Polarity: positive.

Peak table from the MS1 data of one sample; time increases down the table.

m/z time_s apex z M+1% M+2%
437.375 1042 8.9e1 - - -
657.564 1042 8.1e1 - - -
726.617 1042 8.0e1 - - -
740.651 1042 6.0e1 - - -
686.441 1042 5.0e1 - - -
788.598 1042 4.4e1 - - -
456.438 1042 4.1e1 - - -
626.540 1043 9.1e1 - - -
727.639 1043 5.1e1 - - -
359.238 1043 3.9e1 - - -
473.368 1043 1.1e2 - - -
583.478 1043 9.8e1 - - -
596.502 1043 7.8e1 - - -
539.424 1043 5.8e1 - - -
195.123 1043 3.5e1 - - -
904.689 1044 1.0e2 1 68 -
583.496 1044 9.8e1 - - -
466.417 1044 9.6e1 - - -
467.424 1044 9.5e1 - - -
605.577 1044 9.5e1 - - -
569.463 1044 8.3e1 - - -
612.173 1044 8.2e1 - - -
462.396 1044 7.7e1 - - -
948.728 1044 7.4e1 - - -
553.546 1044 7.1e1 - - -
486.399 1044 6.5e1 - - -
498.507 1044 5.7e1 - - -
788.614 1044 5.0e1 - - -
770.649 1044 4.6e1 - - -
870.566 1044 4.3e1 - - -
413.377 1044 4.0e1 - - -
584.616 1044 3.4e1 - - -
505.431 1044 1.1e2 - - -
540.547 1044 1.0e2 - - -
447.363 1044 1.0e2 - - -
640.549 1044 8.6e1 - - -
313.237 1044 6.9e1 - - -
583.594 1044 5.9e1 - - -
953.686 1044 5.8e1 - - -
918.709 1044 5.6e1 - - -
291.253 1044 5.2e1 - - -
925.644 1044 5.1e1 - - -
769.631 1044 4.1e1 - - -
472.380 1044 4.0e1 - - -
259.154 1044 3.8e1 - - -
920.735 1044 3.7e1 - - -
519.446 1045 1.2e2 - - -
585.498 1045 1.1e2 - - -
909.668 1045 1.1e2 - - -
627.543 1045 1.0e2 - - -
751.546 1045 9.1e1 - - -
623.626 1045 7.7e1 - - -
409.351 1045 6.0e1 - - -
577.531 1045 1.1e2 - - -
904.703 1045 9.6e1 1 73 -
643.551 1045 9.3e1 - - -
671.553 1045 8.6e1 - - -
773.246 1045 6.9e1 - - -
471.372 1045 6.2e1 - - -
438.380 1046 1.2e2 - - -
703.553 1046 1.1e2 - - -
525.508 1046 9.6e1 - - -
526.525 1046 9.4e1 - - -
575.427 1046 7.0e1 - - -
649.629 1046 6.9e1 - - -
790.608 1046 6.6e1 - - -
381.322 1046 5.9e1 - - -
355.282 1046 3.9e1 - - -
547.482 1046 1.2e2 - - -
517.428 1046 1.2e2 - - -
540.442 1046 1.0e2 - - -
481.439 1046 9.4e1 - - -
380.332 1046 9.3e1 - - -
674.642 1046 9.0e1 - - -
865.629 1046 9.0e1 - - -
717.565 1046 6.4e1 - - -
710.614 1046 6.3e1 - - -
460.377 1046 6.0e1 - - -
457.350 1046 5.9e1 - - -
381.316 1046 5.9e1 - - -
760.572 1046 4.8e1 - - -
558.483 1047 1.0e2 - - -
662.655 1047 9.9e1 - - -
772.238 1047 9.3e1 - - -
476.408 1047 8.8e1 - - -
395.336 1047 7.9e1 - - -
511.491 1047 7.5e1 - - -
881.615 1047 5.7e1 - - -
905.691 1047 4.1e1 - - -
762.225 1047 4.1e1 - - -
349.288 1047 4.0e1 - - -
505.442 1047 1.2e2 - - -
494.450 1047 1.1e2 - - -
523.487 1047 1.1e2 - - -
273.165 1047 1.1e2 - - -
545.466 1047 1.1e2 - - -
464.405 1047 9.6e1 - - -
712.623 1047 9.6e1 - - -
591.558 1047 9.1e1 - - -
516.439 1047 8.2e1 - - -
425.374 1047 7.3e1 - - -
830.665 1047 6.1e1 - - -
607.498 1047 5.6e1 - - -
706.718 1047 5.0e1 - - -
627.530 1048 1.1e2 - - -
559.478 1048 1.0e2 - - -
599.502 1048 1.0e2 - - -
461.383 1048 1.0e2 - - -
395.330 1048 7.7e1 - - -
645.606 1048 6.9e1 - - -
433.347 1048 6.3e1 - - -
774.242 1048 6.3e1 - - -
718.564 1048 6.1e1 - - -
727.617 1048 5.7e1 - - -
611.187 1048 3.9e1 - - -
619.578 1048 1.1e2 - - -
533.472 1048 1.1e2 - - -
581.571 1048 1.0e2 - - -
541.448 1048 8.7e1 - - -
397.343 1048 8.0e1 - - -
660.499 1048 5.9e1 - - -
436.380 1048 5.8e1 - - -
663.655 1048 4.8e1 - - -
506.451 1049 1.1e2 - - -
676.645 1049 9.6e1 - - -
638.636 1049 8.6e1 - - -
504.443 1049 7.7e1 - - -
435.363 1049 7.2e1 - - -
773.240 1049 6.9e1 - - -
743.596 1049 6.3e1 - - -
420.343 1049 5.9e1 - - -
788.628 1049 5.2e1 - - -
782.677 1049 3.5e1 - - -
543.446 1049 1.2e2 - - -
777.564 1049 8.8e1 - - -
749.534 1049 6.9e1 - - -
474.383 1049 6.8e1 - - -
511.402 1049 6.0e1 - - -
637.650 1049 5.6e1 - - -
706.726 1049 3.2e1 - - -
585.496 1050 1.2e2 - - -
567.553 1050 1.2e2 - - -
733.557 1050 1.1e2 1 58 -
495.454 1050 1.1e2 - - -
540.551 1050 8.4e1 1 48 -
380.326 1050 7.7e1 - - -
313.233 1050 7.3e1 - - -
421.348 1050 7.0e1 - - -
772.245 1050 6.7e1 - - -
704.682 1050 6.5e1 - - -
336.293 1050 5.1e1 - - -
149.024 1050 3.9e1 - - -
503.421 1050 1.1e2 - - -
530.447 1050 1.0e2 - - -
742.625 1050 9.5e1 - - -
739.592 1050 4.5e1 - - -
539.426 1050 4.4e1 - - -
755.630 1050 4.3e1 - - -
832.648 1050 3.2e1 - - -
689.527 1051 1.2e2 - - -
467.415 1051 1.0e2 - - -
652.665 1051 9.6e1 - - -
719.545 1051 4.8e1 - - -
392.310 1051 4.2e1 - - -
195.121 1051 3.3e1 - - -
473.372 1051 1.2e2 - - -
424.370 1051 1.2e2 - - -
559.488 1051 1.1e2 - - -
535.493 1051 1.1e2 - - -
664.654 1051 1.0e2 - - -
488.405 1051 8.1e1 - - -
554.460 1051 7.5e1 - - -
409.353 1051 7.2e1 - - -
671.568 1051 7.0e1 - - -
694.519 1051 5.4e1 - - -
716.692 1051 5.1e1 - - -
403.298 1051 5.1e1 - - -
589.528 1052 1.2e2 - - -
654.568 1052 1.1e2 - - -
561.503 1052 1.1e2 - - -
499.399 1052 1.0e2 - - -
539.521 1052 9.6e1 - - -
439.384 1052 9.2e1 - - -
595.592 1052 9.1e1 - - -
544.464 1052 9.0e1 - - -
422.367 1052 6.9e1 - - -
623.526 1052 6.5e1 - - -
756.639 1052 6.4e1 - - -
381.321 1052 5.8e1 - - -
702.218 1052 3.8e1 - - -
657.560 1052 1.1e2 - - -
662.638 1052 1.0e2 - - -
397.345 1052 7.6e1 - - -
718.705 1052 5.3e1 - - -
747.578 1052 5.3e1 - - -
739.607 1052 4.3e1 - - -
610.618 1053 1.2e2 - - -
527.437 1053 1.0e2 - - -
701.593 1053 9.9e1 - - -
443.337 1053 9.6e1 - - -
